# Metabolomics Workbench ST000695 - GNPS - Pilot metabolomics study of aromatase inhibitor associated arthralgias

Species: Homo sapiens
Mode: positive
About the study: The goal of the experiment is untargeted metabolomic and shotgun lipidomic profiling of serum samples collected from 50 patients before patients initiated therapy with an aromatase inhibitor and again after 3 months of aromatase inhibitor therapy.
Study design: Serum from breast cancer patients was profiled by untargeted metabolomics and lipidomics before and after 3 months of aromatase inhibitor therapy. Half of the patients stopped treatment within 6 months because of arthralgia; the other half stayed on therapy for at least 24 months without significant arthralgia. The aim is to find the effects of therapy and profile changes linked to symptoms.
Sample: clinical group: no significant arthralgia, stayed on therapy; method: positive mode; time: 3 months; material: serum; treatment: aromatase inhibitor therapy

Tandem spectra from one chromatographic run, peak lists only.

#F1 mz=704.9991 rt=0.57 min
704.998 (100), 453.166 (50), 425.148 (34), 191.123 (6), 177.117 (6), 145.122 (5), 59.053 (2), 205.146 (2)

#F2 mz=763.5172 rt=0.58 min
763.525 (100), 453.165 (59), 425.132 (31), 437.202 (8), 249.171 (4), 755.027 (4), 455.166 (4), 437.174 (3), 133.088 (3), 703.445 (3), 235.152 (3), 349.254 (2)

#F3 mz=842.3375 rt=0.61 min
455.168 (100), 456.170 (81), 454.171 (49), 427.136 (25), 453.165 (23), 428.137 (17), 842.331 (15), 426.140 (9), 425.133 (7)

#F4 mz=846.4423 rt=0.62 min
415.210 (100), 432.237 (39), 846.440 (15), 119.085 (12), 281.138 (8)

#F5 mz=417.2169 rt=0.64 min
417.216 (100), 119.086 (68), 120.089 (42), 121.093 (14), 136.083 (4), 135.078 (3)

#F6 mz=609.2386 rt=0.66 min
195.035 (100), 609.237 (37), 116.967 (8)

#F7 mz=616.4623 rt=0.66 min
616.460 (100), 599.436 (21), 202.124 (13), 175.131 (4), 202.214 (4), 291.215 (3), 233.173 (3), 117.092 (3), 415.249 (3), 59.051 (2), 415.214 (2), 133.084 (2), 465.343 (2), 159.137 (1), 449.334 (1), 145.119 (1), 454.165 (1), 581.436 (1)

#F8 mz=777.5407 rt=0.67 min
777.546 (100), 453.162 (44), 415.204 (18), 363.187 (13), 437.184 (12), 432.236 (10), 455.162 (8), 363.242 (7), 454.165 (6), 416.211 (6), 363.257 (5), 119.086 (5), 133.086 (4), 159.144 (2), 221.140 (2), 454.183 (2), 189.114 (2), 189.151 (2)

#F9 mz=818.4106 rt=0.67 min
415.211 (100), 432.239 (48), 387.181 (19), 818.409 (13), 119.085 (10), 404.207 (9), 281.138 (6)

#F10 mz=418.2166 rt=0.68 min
418.222 (100), 119.086 (64), 120.089 (60), 401.205 (12), 121.094 (11), 135.078 (7), 267.119 (7), 133.067 (6), 136.084 (4), 400.213 (4), 159.110 (3), 91.057 (3), 401.175 (3), 298.124 (3), 69.037 (3)

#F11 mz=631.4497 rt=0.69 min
437.193 (100), 631.450 (58), 453.163 (7), 622.937 (6)

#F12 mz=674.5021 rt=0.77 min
674.501 (100), 657.476 (11), 415.210 (5), 291.215 (3), 117.090 (2), 349.259 (2), 159.136 (2), 59.051 (2), 203.159 (2), 175.135 (2), 189.143 (1), 233.169 (1), 614.184 (1), 89.061 (1), 133.084 (1), 99.079 (1), 459.290 (1), 443.196 (1)

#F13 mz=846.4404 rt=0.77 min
415.210 (100), 432.237 (31), 846.443 (10), 119.085 (10), 281.137 (6)

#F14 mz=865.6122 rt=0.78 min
865.620 (100), 451.211 (11), 453.167 (11), 451.152 (5), 437.192 (3), 415.208 (2), 848.614 (1), 416.209 (1), 145.120 (1), 203.160 (1), 862.821 (1), 451.277 (1), 451.301 (1), 189.150 (1), 133.087 (1), 453.198 (1), 159.138 (1)

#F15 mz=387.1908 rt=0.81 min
370.186 (100), 331.131 (61), 314.123 (58), 175.015 (29), 313.119 (21), 275.070 (11), 83.050 (6), 227.048 (5)

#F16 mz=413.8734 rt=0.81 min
119.088 (100), 263.125 (73), 313.125 (51), 313.116 (51), 397.198 (50), 369.177 (25), 135.083 (23), 133.067 (22), 232.984 (21), 369.188 (19), 134.065 (12), 59.052 (5)

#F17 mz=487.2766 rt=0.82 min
487.281 (100), 59.063 (20), 217.018 (5), 119.087 (3)

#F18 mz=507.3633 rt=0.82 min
507.370 (100), 498.854 (31), 195.030 (7), 339.245 (7), 451.152 (4), 159.143 (3), 339.264 (2), 147.102 (2), 133.089 (2), 472.322 (1)

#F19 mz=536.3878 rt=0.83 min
536.389 (100), 519.224 (47), 527.877 (27), 454.163 (25), 453.167 (20), 451.178 (18), 395.100 (15), 122.080 (13), 454.179 (13), 501.339 (9), 476.153 (8), 498.330 (8), 491.804 (8), 119.084 (8), 299.036 (7), 203.165 (6), 133.082 (6), 195.042 (5)

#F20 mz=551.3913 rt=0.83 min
453.169 (100), 491.121 (50), 551.397 (49), 542.877 (9), 136.942 (7), 453.209 (4), 437.192 (4)

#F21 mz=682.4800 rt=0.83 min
682.485 (100), 415.207 (15), 145.123 (6), 432.243 (6), 673.966 (6), 133.088 (3), 657.945 (3), 119.082 (3), 455.177 (3), 438.198 (3), 416.215 (3), 662.451 (3), 263.182 (2), 454.185 (2), 268.170 (2), 588.417 (2), 89.064 (1), 437.192 (1)

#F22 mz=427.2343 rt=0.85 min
427.230 (100), 59.062 (37), 410.322 (14), 173.150 (4), 232.994 (3), 101.099 (2)

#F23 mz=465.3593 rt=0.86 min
448.207 (100), 465.360 (13), 411.321 (10), 298.127 (8), 401.342 (8), 354.196 (8), 165.028 (5)

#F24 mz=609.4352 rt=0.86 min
195.035 (100), 609.437 (17), 116.968 (8)

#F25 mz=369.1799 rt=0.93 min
313.119 (100), 369.184 (59), 173.097 (20), 133.063 (18), 83.050 (15), 219.102 (9), 175.014 (7), 145.098 (6)

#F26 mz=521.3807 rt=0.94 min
521.382 (100), 504.235 (81), 512.870 (29), 423.142 (17), 195.037 (13), 459.170 (10), 347.295 (8), 159.139 (6), 512.900 (6), 448.166 (6), 398.208 (5), 89.062 (5), 103.074 (5), 461.077 (4), 453.171 (4), 441.349 (4), 423.161 (4), 125.108 (4)

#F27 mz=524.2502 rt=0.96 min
451.163 (100), 395.100 (19), 524.255 (12), 331.130 (11), 507.225 (7), 387.196 (7), 433.152 (7), 377.089 (5)

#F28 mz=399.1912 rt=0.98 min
343.132 (100), 399.196 (66), 287.072 (18), 119.084 (13), 338.968 (11), 227.046 (9), 256.966 (8), 83.050 (7), 283.100 (6), 135.081 (5), 129.074 (4)

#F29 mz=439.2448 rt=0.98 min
439.243 (100), 223.164 (52), 385.317 (49), 422.364 (42), 421.336 (42), 261.115 (40), 119.083 (38), 403.318 (27), 375.315 (22), 256.971 (18), 163.149 (17), 159.088 (14), 240.153 (10), 133.066 (8), 368.295 (4), 239.157 (3)

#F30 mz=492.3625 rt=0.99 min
475.299 (100), 184.074 (85), 419.233 (82), 363.174 (77), 483.847 (72), 59.062 (20), 307.112 (18), 475.221 (18), 307.127 (14), 457.332 (12), 195.033 (11), 104.109 (11), 159.139 (10), 103.076 (8), 251.043 (6), 125.000 (6), 307.098 (5)

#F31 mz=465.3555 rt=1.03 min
405.167 (100), 447.342 (52), 59.064 (43), 403.061 (26), 369.298 (18), 187.113 (13), 259.018 (10), 195.036 (9), 447.355 (7), 429.346 (7), 405.230 (6)

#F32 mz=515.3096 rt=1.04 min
515.314 (100), 59.063 (14), 100.112 (3), 261.107 (3), 498.237 (1), 217.019 (1), 119.088 (1), 437.242 (1)

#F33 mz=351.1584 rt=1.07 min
277.084 (100), 193.064 (64), 249.084 (31), 231.082 (29), 59.065 (14), 277.112 (12), 319.228 (11), 351.161 (9), 259.085 (7), 233.050 (7), 201.129 (6), 165.070 (6), 133.066 (5), 207.084 (4)

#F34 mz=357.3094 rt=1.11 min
59.063 (100), 340.172 (94), 357.313 (58), 284.114 (44), 228.047 (30), 283.110 (29), 340.348 (20), 322.273 (19), 130.073 (16), 227.043 (16), 129.066 (12), 340.199 (10), 283.097 (9), 254.149 (9), 227.059 (5), 189.142 (5)

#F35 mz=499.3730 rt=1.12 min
490.858 (100), 499.372 (77), 103.079 (24), 482.359 (22), 59.064 (20), 266.203 (13), 145.124 (12), 159.128 (10), 147.101 (10), 133.089 (9), 233.174 (9), 219.155 (9), 205.148 (9), 203.127 (9), 283.176 (7), 101.063 (6), 101.096 (6)

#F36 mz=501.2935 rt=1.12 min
59.063 (100), 456.286 (95), 360.267 (77), 419.196 (60), 195.036 (41), 360.256 (21), 173.137 (10)

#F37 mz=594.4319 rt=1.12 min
594.431 (100), 577.278 (21), 585.915 (13), 299.256 (8), 281.247 (5), 159.137 (5), 189.148 (5), 285.710 (5), 147.103 (5), 281.150 (5), 279.163 (5), 400.189 (3), 177.110 (3), 577.135 (3), 59.051 (3), 89.059 (3), 217.180 (3), 145.124 (3)

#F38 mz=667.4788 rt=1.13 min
667.478 (100), 658.963 (10), 473.262 (9), 189.142 (5), 59.056 (4), 145.122 (4), 665.370 (4), 570.454 (4), 650.299 (3), 159.136 (3), 473.279 (2), 195.032 (2), 87.080 (2), 59.065 (2), 337.235 (2), 205.142 (2), 191.128 (2), 147.104 (1)

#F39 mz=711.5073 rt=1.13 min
399.185 (100), 582.252 (61), 383.213 (50), 614.503 (47), 415.222 (39), 259.162 (31), 219.184 (28), 217.181 (28), 433.248 (27), 416.214 (26), 399.168 (25), 159.135 (20), 119.088 (14), 115.116 (14), 135.080 (7)

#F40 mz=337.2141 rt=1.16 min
59.062 (100), 337.217 (81), 279.091 (24), 159.115 (10), 133.071 (9), 187.112 (6), 59.086 (6), 119.086 (4)

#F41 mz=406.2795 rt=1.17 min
406.279 (100), 361.221 (16), 185.079 (14), 259.153 (13), 129.018 (7), 287.148 (3), 139.008 (2), 389.226 (1), 223.056 (1), 269.129 (1), 111.011 (1)

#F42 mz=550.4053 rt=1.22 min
550.406 (100), 399.180 (47), 533.246 (22), 541.896 (17), 272.260 (10), 357.251 (9), 533.190 (8), 465.354 (6), 393.263 (5), 265.103 (4), 533.379 (4), 119.088 (4), 119.047 (4), 429.169 (4), 59.052 (3), 159.149 (3), 89.063 (3), 129.097 (3)

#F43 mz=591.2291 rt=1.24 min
195.036 (100), 591.232 (10), 532.240 (8), 532.262 (7), 116.970 (6), 531.339 (5)

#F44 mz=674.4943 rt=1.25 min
674.494 (100), 657.326 (13), 614.189 (11), 503.306 (8), 89.060 (4), 614.264 (4), 601.258 (4), 616.170 (3), 133.090 (3), 177.112 (3), 665.952 (2), 614.286 (2), 147.107 (2), 361.230 (2), 503.293 (2), 173.113 (2), 665.974 (2), 278.706 (2)

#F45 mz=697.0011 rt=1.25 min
697.005 (100), 688.481 (19), 301.142 (8), 159.140 (7), 383.205 (6), 59.051 (5), 688.000 (4), 87.078 (3), 115.111 (3), 191.132 (3), 307.213 (3), 133.086 (2), 101.100 (1)

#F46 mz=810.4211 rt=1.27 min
397.199 (100), 616.175 (83), 414.227 (6), 263.126 (6), 793.526 (6)

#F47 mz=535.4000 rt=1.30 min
535.397 (100), 339.248 (38), 195.037 (9), 518.214 (6), 500.384 (5), 518.387 (3)

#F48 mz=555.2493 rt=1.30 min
195.035 (100), 555.250 (27), 538.412 (14), 414.276 (9), 495.160 (8), 484.381 (7), 116.971 (6), 495.177 (6), 372.097 (6), 520.336 (6), 390.979 (5), 537.402 (4)

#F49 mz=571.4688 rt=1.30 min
571.461 (100), 184.074 (27), 465.221 (24), 553.356 (18), 185.076 (15), 554.415 (9), 526.298 (9), 59.062 (8), 372.228 (7), 371.232 (7), 553.329 (4), 536.397 (4), 104.109 (4), 227.198 (4), 186.072 (4), 105.108 (3), 195.034 (3), 86.097 (3)

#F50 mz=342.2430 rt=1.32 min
342.243 (100), 175.109 (30), 307.254 (26), 301.136 (18), 307.274 (13), 59.059 (10), 301.147 (4), 95.087 (2)

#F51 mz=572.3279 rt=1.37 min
572.336 (100), 184.074 (49), 239.168 (2), 555.381 (2), 542.318 (2)

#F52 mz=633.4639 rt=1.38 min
633.472 (100), 573.263 (53), 520.338 (40), 502.330 (21), 517.232 (19), 334.179 (15), 616.190 (15), 104.106 (12), 573.289 (9), 263.232 (8), 616.428 (6)

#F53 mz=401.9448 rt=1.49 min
59.067 (100)

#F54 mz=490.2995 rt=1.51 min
490.299 (100), 88.077 (61), 105.067 (6), 473.337 (5), 88.111 (3), 59.067 (3)

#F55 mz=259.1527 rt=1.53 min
129.017 (100), 68.997 (25), 111.010 (21), 157.974 (17), 185.080 (17), 185.091 (10), 158.010 (10), 98.973 (9), 87.008 (7), 57.074 (6)

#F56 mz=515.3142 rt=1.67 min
515.313 (100), 478.326 (14), 104.107 (7), 485.776 (5), 313.273 (4), 431.187 (3), 496.343 (2), 478.261 (2), 240.100 (2), 184.072 (2), 162.944 (2), 475.217 (1), 419.258 (1), 476.782 (1), 419.184 (1), 456.240 (1), 513.666 (1), 290.938 (1)

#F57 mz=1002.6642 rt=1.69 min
1002.657 (100), 991.671 (50), 496.340 (21), 518.324 (11), 534.295 (6), 536.305 (2)

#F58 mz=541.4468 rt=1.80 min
496.338 (100), 184.072 (20), 541.450 (19), 104.107 (13), 504.347 (12), 523.434 (11), 506.423 (9), 478.329 (7), 470.406 (7), 522.356 (6), 457.204 (6), 281.246 (5), 511.789 (5)

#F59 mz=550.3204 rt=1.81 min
550.321 (100), 533.289 (99), 119.085 (42), 184.073 (23), 237.163 (21), 309.135 (13), 413.197 (9), 133.064 (9), 279.122 (8), 297.131 (4), 399.214 (4)

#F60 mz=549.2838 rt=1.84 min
549.284 (100), 184.075 (18), 59.062 (9), 490.254 (6), 195.037 (5), 435.169 (4), 185.070 (4), 504.338 (1)

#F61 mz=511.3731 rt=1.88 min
184.073 (100), 185.076 (26), 493.347 (10), 124.999 (5)

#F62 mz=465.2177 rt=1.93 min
235.148 (100), 331.146 (56), 220.124 (33), 237.163 (26), 465.220 (25), 223.149 (12), 119.086 (12), 313.137 (10), 281.106 (10), 197.073 (9), 225.070 (6), 131.087 (5), 299.122 (5), 448.349 (5), 149.051 (5), 236.157 (4)

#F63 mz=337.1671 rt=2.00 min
337.166 (100), 170.996 (20), 320.297 (19), 319.194 (13), 279.093 (12), 185.012 (12), 225.040 (10), 156.979 (9), 151.096 (8), 199.024 (7), 152.099 (7), 211.025 (7), 139.004 (6), 239.057 (6), 163.007 (6), 175.003 (5), 148.991 (5), 112.993 (5)

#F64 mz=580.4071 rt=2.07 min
522.352 (100), 184.073 (14), 580.405 (12), 504.347 (5)

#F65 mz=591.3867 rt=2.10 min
591.384 (100), 59.063 (10), 339.251 (4), 531.154 (3), 574.444 (3), 533.291 (2), 533.340 (1), 573.445 (1), 573.427 (1), 60.068 (1), 556.449 (1)

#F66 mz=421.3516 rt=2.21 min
404.232 (100), 185.080 (62), 421.358 (59), 330.163 (58), 186.087 (53), 129.017 (46), 239.151 (34), 139.003 (34), 213.078 (33), 260.153 (33), 362.229 (24), 157.011 (20), 217.032 (17), 403.242 (16), 158.016 (15), 361.219 (14), 133.089 (11), 274.102 (11)

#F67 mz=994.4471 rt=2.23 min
489.215 (100), 994.447 (32), 433.152 (28), 506.243 (26), 377.092 (21), 865.297 (11), 977.421 (7), 921.350 (6)

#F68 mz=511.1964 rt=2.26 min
511.198 (100), 455.134 (27), 184.072 (13), 493.347 (6), 104.109 (4), 185.074 (3), 473.156 (2), 124.999 (1)

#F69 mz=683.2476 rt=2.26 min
683.245 (100), 195.036 (82), 427.014 (26), 116.967 (8), 621.497 (4), 589.319 (4), 547.377 (4), 152.989 (3)

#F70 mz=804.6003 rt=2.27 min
804.601 (100), 548.359 (16), 547.357 (13), 591.356 (7), 546.356 (3), 184.073 (3), 532.272 (3), 177.113 (3), 591.375 (2), 488.295 (2), 471.159 (2), 667.385 (2), 548.384 (1), 787.573 (1), 133.084 (1), 548.293 (1), 487.297 (1)

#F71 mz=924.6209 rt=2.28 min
394.353 (100), 377.327 (60), 195.121 (30), 924.611 (9), 546.350 (7), 907.667 (6)

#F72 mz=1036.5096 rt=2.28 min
531.273 (100), 548.296 (40), 1036.524 (27), 506.354 (6), 397.197 (5)

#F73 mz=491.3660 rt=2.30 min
491.369 (100), 433.269 (19), 239.159 (14), 235.077 (13), 211.126 (9), 379.099 (8), 195.038 (6), 435.142 (5), 295.225 (3), 275.195 (3), 435.166 (2), 321.035 (2), 431.246 (1), 378.099 (1), 319.206 (1), 267.182 (1)

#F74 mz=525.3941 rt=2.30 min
184.073 (100), 185.076 (28), 507.362 (7)
